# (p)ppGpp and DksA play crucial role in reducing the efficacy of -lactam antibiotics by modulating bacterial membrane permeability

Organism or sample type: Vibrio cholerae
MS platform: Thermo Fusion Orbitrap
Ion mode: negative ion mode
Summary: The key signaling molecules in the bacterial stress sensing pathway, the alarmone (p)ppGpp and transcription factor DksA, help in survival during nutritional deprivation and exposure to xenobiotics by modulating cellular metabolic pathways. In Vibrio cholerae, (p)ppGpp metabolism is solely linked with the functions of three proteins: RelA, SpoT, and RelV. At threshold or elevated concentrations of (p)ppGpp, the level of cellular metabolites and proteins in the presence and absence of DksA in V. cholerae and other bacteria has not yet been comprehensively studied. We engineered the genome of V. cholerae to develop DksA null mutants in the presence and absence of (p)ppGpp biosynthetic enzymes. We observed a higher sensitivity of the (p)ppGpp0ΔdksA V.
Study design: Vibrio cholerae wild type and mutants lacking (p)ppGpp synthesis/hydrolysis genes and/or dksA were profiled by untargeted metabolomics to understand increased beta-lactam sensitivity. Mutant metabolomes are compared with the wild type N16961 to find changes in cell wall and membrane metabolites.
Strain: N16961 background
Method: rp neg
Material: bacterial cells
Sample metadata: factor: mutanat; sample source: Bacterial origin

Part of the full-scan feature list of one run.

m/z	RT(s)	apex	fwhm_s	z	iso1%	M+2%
133.0154	72	1.8e4	7	-	-	-
286.0171	72	1.6e4	7	-	-	-
257.0435	72	1.5e4	9	-	-	-
490.9787	72	1.2e4	16	-	-	-
208.0008	72	1.1e4	7	-	-	-
430.0384	72	1.0e4	21	-	-	-
506.9735	72	8.6e3	19	-	-	-
476.0140	72	6.7e3	11	-	-	-
461.9756	72	6.7e3	23	-	-	-
480.9496	72	6.5e3	9	-	-	-
410.8125	72	4.6e3	25	-	-	-
345.9772	72	4.2e3	9	-	-	-
162.9824	72	4.1e3	21	-	-	-
470.9209	72	3.9e3	7	-	-	-
482.0309	74	1.8e4	16	-	-	-
136.8629	74	9.4e3	21	-	-	-
508.9444	74	6.6e3	25	-	-	-
149.0454	74	6.6e3	7	-	-	-
540.9610	74	6.4e3	11	-	-	-
430.0173	74	5.7e3	12	-	-	-
185.0567	74	4.9e3	9	-	-	-
466.0055	74	3.8e3	9	-	-	-
194.8557	74	3.5e3	7	-	-	-
115.0147	74	3.5e3	12	-	-	-
278.8534	74	3.3e3	12	-	-	-
223.9181	76	1.8e4	7	-	-	-
188.9492	76	1.7e4	7	-	-	-
176.9983	76	9.3e3	9	-	-	-
141.8679	76	9.2e3	71	-	-	-
301.9345	76	9.2e3	7	-	-	-
114.0195	76	6.8e3	32	-	-	-
209.9354	76	5.0e3	165	-	-	-
100.0038	76	4.8e3	115	-	-	-
249.0552	77	1.4e4	11	-	-	-
269.0757	77	1.0e4	11	-	-	-
404.1312	77	7.4e3	12	-	-	-
328.0587	79	3.2e4	12	-	-	-
134.8647	79	2.3e4	41	-	-	-
234.0620	79	1.9e4	18	-	-	-
439.0964	79	1.6e4	16	-	-	-
91.0139	79	1.4e4	9	-	-	-
232.9319	79	1.4e4	51	-	-	-
317.8306	79	1.1e4	74	-	-	-
358.9882	79	6.4e3	9	-	-	-
713.2071	79	6.0e3	21	-	-	-
115.0035	79	5.3e3	9	-	-	-
405.0740	79	4.4e3	9	-	-	-
177.9570	79	3.9e3	16	-	-	-
156.8948	79	3.9e3	16	-	-	-
148.9187	81	1.9e4	74	-	-	-
315.8335	81	1.5e4	42	-	-	-
153.8998	81	5.4e3	44	-	-	-
166.0508	81	4.4e3	9	-	-	-
179.9833	83	3.2e4	7	-	-	-
344.8747	83	3.0e4	7	-	-	-
294.8923	83	2.4e4	7	-	-	-
286.8606	83	2.2e4	7	-	-	-
284.9580	83	1.9e4	7	-	-	-
246.9550	83	1.3e4	9	-	-	-
103.9201	83	1.2e4	71	-	-	-
191.8550	83	1.1e4	35	-	-	-
248.9220	83	9.2e3	298	-	-	-
447.0285	83	8.2e3	11	-	-	-
452.0205	83	6.6e3	19	-	-	-
118.0508	83	6.3e3	12	-	-	-
700.0778	83	6.1e3	32	-	-	-
295.9294	83	5.9e3	9	-	-	-
143.8650	83	5.8e3	140	-	-	-
220.8452	83	4.7e3	42	-	-	-
215.0174	85	3.2e4	11	-	-	-
232.0076	85	1.7e4	9	-	-	-
169.0117	85	1.7e4	9	-	-	-
235.9184	85	1.5e4	7	-	-	-
267.9552	85	1.5e4	7	-	-	-
269.9557	85	1.4e4	7	-	-	-
257.9997	85	1.3e4	7	-	-	-
204.9885	85	1.3e4	7	-	-	-
380.9403	85	9.8e3	7	-	-	-
333.9818	85	9.2e3	7	-	-	-
303.9359	85	9.0e3	7	-	-	-
159.8786	85	8.7e3	30	-	-	-
308.9584	85	7.6e3	7	-	-	-
271.8950	85	7.3e3	7	-	-	-
253.9897	85	7.1e3	7	-	-	-
118.9324	85	5.8e3	51	-	-	-
226.9706	85	5.6e3	7	-	-	-
230.9824	85	5.4e3	7	-	-	-
201.9570	85	5.2e3	7	-	-	-
248.9552	85	4.9e3	7	-	-	-
274.9165	85	4.4e3	7	-	-	-
262.9371	85	4.3e3	7	-	-	-
265.8900	85	3.4e3	16	-	-	-
245.9470	86	3.0e4	12	-	-	-
232.8587	86	1.5e4	53	-	-	-
236.9993	86	1.5e4	9	-	-	-
118.9267	86	1.5e4	135	-	-	-
308.0989	86	6.5e3	16	-	-	-
248.0331	86	6.0e3	9	-	-	-
218.0670	86	5.5e3	12	-	-	-
193.0353	86	4.3e3	48	-	-	-
177.9130	86	3.3e3	14	-	-	-
260.9165	88	1.4e4	60	-	-	-
362.8756	88	1.2e4	74	-	-	-
136.8630	88	1.2e4	21	-	-	-
211.9145	88	5.7e3	64	-	-	-
292.8701	88	4.2e3	12	-	-	-
194.9243	90	2.3e4	73	-	-	-
242.8876	90	1.3e4	50	-	-	-
156.0301	90	1.1e4	12	-	-	-
101.9408	90	1.0e4	71	-	-	-
275.9187	90	1.0e4	57	-	-	-
123.9463	90	1.0e4	71	-	-	-
247.8926	90	5.8e3	11	-	-	-
171.0298	90	4.7e3	9	-	-	-
377.8439	90	4.6e3	41	-	-	-
330.8993	90	4.6e3	23	-	-	-
278.8533	90	4.5e3	34	-	-	-
173.0066	90	3.9e3	35	-	-	-
263.9557	90	3.8e3	37	-	-	-
245.8949	92	3.0e4	16	-	-	-
420.8414	92	1.7e4	48	-	-	-
197.8898	92	1.5e4	55	-	-	-
309.8565	92	1.4e4	71	-	-	-
231.8713	92	1.2e4	73	-	-	-
261.8511	92	1.1e4	69	-	-	-
424.8183	92	1.1e4	46	-	-	-
102.9486	92	9.1e3	71	-	-	-
416.8469	92	8.1e3	78	-	-	-
182.9193	92	7.7e3	19	-	-	-
228.9048	92	7.5e3	21	-	-	-
168.8361	92	6.8e3	30	-	-	-
160.8926	92	5.7e3	129	-	-	-
172.8301	92	4.4e3	23	-	-	-
343.8937	92	4.2e3	16	-	-	-
153.9125	92	3.9e3	21	-	-	-
320.8865	92	3.9e3	27	-	-	-
164.8954	92	3.4e3	9	-	-	-
357.8730	92	3.4e3	35	-	-	-
226.9093	93	2.0e4	44	-	-	-
216.8804	93	1.8e4	34	-	-	-
375.8781	93	1.6e4	39	-	-	-
307.8907	93	1.6e4	50	-	-	-
113.0242	93	1.5e4	496	-	-	-
134.8660	93	1.5e4	41	-	-	-
198.9364	93	1.2e4	69	-	-	-
163.8973	93	1.1e4	57	-	-	-
277.8769	93	1.1e4	50	-	-	-
259.0073	93	1.0e4	11	-	-	-
328.9039	93	8.9e3	73	-	-	-
184.9159	93	8.9e3	37	-	-	-
203.1038	93	8.9e3	11	-	-	-
357.9244	93	8.0e3	14	-	-	-
250.1330	93	7.3e3	12	-	-	-
488.8288	93	7.2e3	39	-	-	-
186.8976	93	6.1e3	64	-	-	-
219.9312	93	5.3e3	140	-	-	-
212.8846	93	4.5e3	19	-	-	-
218.8778	93	4.4e3	11	-	-	-
365.8494	93	4.3e3	35	-	-	-
263.8557	93	4.2e3	48	-	-	-
213.8831	93	4.0e3	37	-	-	-
195.8551	93	3.8e3	14	-	-	-
104.9284	93	3.5e3	37	-	-	-
199.8902	93	3.3e3	11	-	-	-
208.8377	93	3.3e3	12	-	-	-
188.9420	93	3.3e3	14	-	-	-
189.8615	93	3.2e3	16	-	-	-
111.0086	95	2.5e4	12	-	-	-
221.0667	95	1.9e4	11	-	-	-
260.1618	95	1.9e4	14	-	-	-
91.0142	95	1.6e4	34	-	-	-
348.8594	95	1.6e4	74	-	-	-
236.9266	95	1.3e4	73	-	-	-
316.9481	95	1.2e4	42	-	-	-
363.0350	95	9.9e3	19	-	-	-
234.8558	95	8.8e3	51	-	-	-
149.0454	95	8.5e3	9	-	-	-
145.9416	95	8.1e3	71	-	-	-
246.8645	95	7.9e3	25	-	-	-
280.9893	95	7.2e3	11	-	-	-
284.0625	95	6.1e3	7	-	-	-
173.0088	95	5.8e3	18	-	-	-
275.9975	95	5.6e3	9	-	-	-
194.9885	95	5.2e3	53	-	-	-
220.8731	95	4.9e3	16	-	-	-
165.9290	95	4.7e3	30	-	-	-
448.0044	95	4.2e3	21	-	-	-
106.9435	95	4.0e3	46	-	-	-
245.1144	97	1.2e4	12	-	-	-
189.9315	97	1.2e4	76	-	-	-
129.9362	97	1.1e4	28	-	-	-
257.0435	97	1.1e4	11	-	-	-
223.8395	97	8.7e3	76	-	-	-
148.9389	97	7.2e3	104	-	-	-
223.9629	97	6.9e3	53	-	-	-
218.8757	97	6.3e3	28	-	-	-
262.9119	97	6.2e3	55	-	-	-
259.0406	97	5.2e3	9	-	-	-
266.8509	97	4.5e3	30	-	-	-
392.8685	97	4.5e3	37	-	-	-
